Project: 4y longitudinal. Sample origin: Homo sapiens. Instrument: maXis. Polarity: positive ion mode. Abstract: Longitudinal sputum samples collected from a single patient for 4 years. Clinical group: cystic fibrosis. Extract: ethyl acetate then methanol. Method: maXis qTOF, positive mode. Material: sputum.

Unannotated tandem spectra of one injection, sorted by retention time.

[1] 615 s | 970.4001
226.9533 (30), 614.3130 (26), 667.2332 (67), 667.7444 (60), 667.8566 (25), 668.2416 (100), 668.7455 (97), 669.2582 (48), 670.1060 (33), 676.2585 (26), 702.8397 (27), 814.5665 (25), 833.1371 (28), 835.7012 (27), 881.7585 (25), 901.7389 (29), 904.7115 (28), 907.9350 (32)

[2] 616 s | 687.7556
129.9834 (43), 200.9536 (41), 226.9551 (70), 265.9662 (56), 363.2979 (48), 401.9404 (50), 430.9277 (46), 435.8581 (41), 502.9021 (56), 599.7842 (43), 643.2902 (100), 644.3113 (42), 667.2498 (51), 668.2361 (40), 668.7341 (57), 669.7454 (40), 670.2502 (44), 685.5673 (50)

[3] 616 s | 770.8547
90.9754 (12), 150.1242 (10), 158.9691 (14), 184.0743 (63), 226.9534 (100), 227.9593 (11), 228.9576 (12), 294.9454 (12), 302.9872 (11), 362.9321 (49), 362.9843 (10), 430.9130 (22), 581.8474 (13), 591.8271 (11), 629.5559 (19), 709.5126 (13), 731.5173 (15), 768.5156 (13)

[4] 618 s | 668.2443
200.9508 (43), 226.9538 (78), 315.1591 (47), 362.9272 (100), 393.0544 (63), 430.9197 (48), 463.8578 (43), 465.2304 (67), 466.8889 (45), 502.8530 (40), 556.8748 (43), 576.7937 (41), 604.8036 (42), 608.3785 (47), 613.4500 (48), 638.8419 (48), 666.7409 (65), 668.2401 (67)

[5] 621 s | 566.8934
158.9654 (41), 197.1223 (7), 226.9536 (100), 227.9524 (7), 230.9978 (6), 239.1508 (6), 255.1207 (7), 282.3131 (6), 292.9289 (6), 294.9381 (13), 301.8728 (6), 340.1192 (6), 360.8174 (6), 366.9181 (6), 389.1619 (6), 497.3564 (9), 564.2443 (7), 564.3730 (6)

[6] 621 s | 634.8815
129.9857 (7), 158.9652 (23), 194.0107 (9), 200.9548 (8), 211.1009 (7), 216.0892 (7), 226.9538 (100), 227.9579 (7), 230.9313 (8), 291.2282 (8), 308.9085 (9), 362.9294 (14), 365.0335 (7), 434.8988 (12), 485.2520 (7), 497.4056 (9), 498.3718 (9), 574.5494 (8)

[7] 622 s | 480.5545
133.0991 (2), 140.9634 (3), 153.0896 (2), 162.9403 (2), 164.9228 (3), 196.0758 (2), 228.2704 (2), 242.2897 (2), 278.9037 (2), 326.2155 (2), 343.1356 (3), 343.2228 (2), 396.2292 (2), 403.7879 (2), 411.2485 (2), 414.9902 (3), 474.3104 (3), 480.5540 (100)

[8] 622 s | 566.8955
90.9744 (7), 135.0047 (7), 158.9668 (61), 159.9690 (7), 226.9532 (100), 228.9576 (7), 269.2829 (10), 284.2906 (8), 294.9442 (8), 301.8970 (7), 362.9240 (10), 492.0446 (7), 522.5630 (7), 523.2162 (7), 532.8679 (7), 548.8028 (7), 564.3665 (11), 564.5800 (7)

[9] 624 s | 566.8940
129.9902 (4), 158.9649 (39), 159.9690 (4), 173.0798 (5), 176.9777 (5), 203.0537 (5), 226.9532 (100), 227.9563 (5), 282.2808 (4), 282.3220 (6), 283.2680 (4), 294.9325 (11), 337.1198 (4), 340.3468 (4), 363.9354 (5), 406.1830 (5), 494.8386 (4), 565.3747 (6)

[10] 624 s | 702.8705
135.1134 (9), 158.9665 (9), 184.0758 (23), 226.9540 (100), 243.9420 (7), 266.2936 (7), 279.2693 (26), 294.9424 (23), 323.2912 (7), 337.2773 (19), 339.2914 (56), 340.3001 (22), 341.3021 (12), 362.9312 (27), 364.2632 (16), 432.8468 (7), 458.8436 (7), 561.5133 (11)

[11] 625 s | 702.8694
98.9901 (8), 135.0070 (8), 137.1289 (7), 149.1419 (8), 158.9610 (17), 184.0736 (20), 222.2439 (7), 226.9531 (100), 294.9418 (15), 337.2813 (22), 339.2905 (57), 340.2943 (9), 362.9323 (31), 363.0082 (7), 364.2632 (16), 365.2669 (11), 430.9228 (12), 561.5251 (9)

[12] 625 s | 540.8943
129.9877 (65), 135.0001 (17), 140.1447 (17), 158.9626 (16), 171.0592 (18), 181.0854 (17), 200.9546 (100), 202.9544 (16), 226.2493 (16), 226.9529 (31), 268.9434 (16), 270.9839 (28), 275.9303 (20), 277.1449 (18), 282.3276 (22), 404.9245 (22), 537.6103 (17), 538.6306 (18)
